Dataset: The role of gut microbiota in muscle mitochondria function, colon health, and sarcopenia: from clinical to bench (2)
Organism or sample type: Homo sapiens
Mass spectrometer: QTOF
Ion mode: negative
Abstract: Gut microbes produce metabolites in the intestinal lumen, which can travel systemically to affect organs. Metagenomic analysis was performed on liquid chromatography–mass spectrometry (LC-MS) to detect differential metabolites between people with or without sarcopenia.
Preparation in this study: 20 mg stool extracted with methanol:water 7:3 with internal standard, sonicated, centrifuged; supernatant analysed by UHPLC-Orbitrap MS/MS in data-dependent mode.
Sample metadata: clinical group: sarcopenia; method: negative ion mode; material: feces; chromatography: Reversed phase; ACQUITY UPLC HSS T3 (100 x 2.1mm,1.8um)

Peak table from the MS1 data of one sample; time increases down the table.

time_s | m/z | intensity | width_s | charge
316 | 168.030 | 6.4e2 | 10 | -
317 | 243.160 | 4.1e2 | 24 | -
318 | 407.137 | 6.8e2 | 3 | -
318 | 158.847 | 2.9e2 | 4 | -
318 | 127.077 | 1.2e3 | 3 | -
318 | 674.333 | 8.2e2 | 7 | -
318 | 443.113 | 3.2e2 | 3 | -
319 | 656.319 | 5.3e2 | 4 | -
319 | 215.129 | 3.7e2 | 4 | -
319 | 373.185 | 2.8e2 | 2 | -
319 | 201.802 | 9.7e2 | 90 | -
319 | 421.258 | 8.5e2 | 2 | -
319 | 467.264 | 7.9e2 | 3 | -
319 | 530.259 | 4.2e2 | 5 | -
319 | 394.198 | 3.6e2 | 3 | -
319 | 363.941 | 3.3e2 | 10 | -
320 | 143.025 | 1.4e3 | 6 | -
320 | 309.901 | 1.1e3 | 5 | -
320 | 307.049 | 9.9e2 | 5 | -
320 | 283.005 | 5.0e2 | 3 | -
320 | 349.175 | 3.3e2 | 4 | -
320 | 293.933 | 3.1e2 | 2 | -
320 | 369.912 | 3.1e2 | 4 | -
320 | 310.024 | 1.1e3 | 4 | -
320 | 311.899 | 9.8e2 | 4 | -
320 | 397.096 | 9.0e2 | 2 | -
320 | 269.010 | 5.7e2 | 4 | -
320 | 312.999 | 4.2e2 | 3 | -
320 | 299.129 | 3.0e2 | 2 | -
320 | 103.977 | 2.8e2 | 5 | -
321 | 564.240 | 1.1e3 | 3 | 1
321 | 657.346 | 1.1e3 | 3 | 1
321 | 207.020 | 9.5e2 | 4 | -
321 | 215.028 | 7.5e2 | 4 | -
321 | 105.071 | 6.2e2 | 3 | -
321 | 173.085 | 5.2e2 | 4 | -
321 | 400.071 | 4.7e2 | 3 | -
321 | 615.177 | 3.8e2 | 2 | -
321 | 981.014 | 2.6e2 | 6 | -
321 | 580.205 | 1.1e3 | 4 | 1
321 | 642.101 | 1.1e3 | 2 | -
321 | 709.325 | 9.2e2 | 4 | 1
321 | 736.338 | 9.0e2 | 3 | -
321 | 640.105 | 8.5e2 | 3 | -
321 | 599.212 | 7.7e2 | 4 | -
321 | 981.515 | 6.8e2 | 2 | -
321 | 545.295 | 6.6e2 | 3 | -
321 | 645.311 | 6.4e2 | 3 | -
321 | 537.221 | 6.0e2 | 3 | -
321 | 291.936 | 4.4e2 | 4 | -
321 | 579.189 | 4.3e2 | 2 | -
321 | 209.016 | 3.4e2 | 3 | -
321 | 625.321 | 2.9e2 | 2 | -
322 | 655.331 | 5.8e2 | 9 | -
322 | 553.186 | 3.3e2 | 2 | -
322 | 492.295 | 4.6e2 | 10 | -
322 | 671.327 | 3.7e2 | 15 | -
322 | 547.327 | 3.6e2 | 2 | -
322 | 514.892 | 3.5e2 | 20 | -
323 | 568.293 | 4.8e2 | 2 | -
323 | 381.227 | 4.7e2 | 2 | -
323 | 119.037 | 3.2e2 | 6 | -
323 | 528.280 | 9.1e2 | 2 | -
324 | 369.173 | 7.9e2 | 4 | -
324 | 451.127 | 6.3e2 | 3 | -
324 | 222.831 | 5.2e2 | 26 | -
324 | 705.368 | 4.9e2 | 3 | -
324 | 299.980 | 3.5e2 | 2 | -
324 | 201.834 | 9.1e2 | 53 | -
324 | 297.983 | 5.5e2 | 25 | -
324 | 391.183 | 2.8e2 | 3 | -
325 | 538.227 | 4.9e2 | 6 | -
325 | 258.819 | 4.6e2 | 40 | -
325 | 113.989 | 3.8e2 | 36 | -
325 | 170.885 | 3.8e2 | 4 | -
325 | 281.247 | 3.0e2 | 6 | -
326 | 125.874 | 4.7e2 | 6 | -
326 | 433.196 | 4.3e2 | 2 | -
326 | 536.212 | 4.1e2 | 2 | -
326 | 166.866 | 3.3e2 | 20 | -
326 | 82.954 | 5.7e2 | 262 | -
326 | 249.977 | 3.2e2 | 6 | -
326 | 179.841 | 3.2e2 | 6 | -
327 | 211.947 | 5.4e2 | 8 | -
327 | 233.081 | 5.2e2 | 3 | -
327 | 177.845 | 3.4e2 | 6 | -
327 | 222.843 | 3.3e2 | 4 | -
327 | 243.899 | 7.8e2 | 7 | -
327 | 515.266 | 4.3e2 | 2 | -
327 | 119.947 | 4.2e2 | 2 | -
327 | 245.895 | 3.9e2 | 4 | -
327 | 194.956 | 3.3e2 | 4 | -
327 | 201.889 | 3.3e2 | 4 | -
327 | 158.847 | 2.5e2 | 2 | -
328 | 273.077 | 7.6e2 | 3 | -
328 | 296.114 | 1.3e3 | 3 | -
328 | 210.949 | 5.6e2 | 8 | -
328 | 691.316 | 5.5e2 | 5 | -
328 | 197.903 | 5.4e2 | 29 | -
329 | 253.827 | 3.9e2 | 11 | -
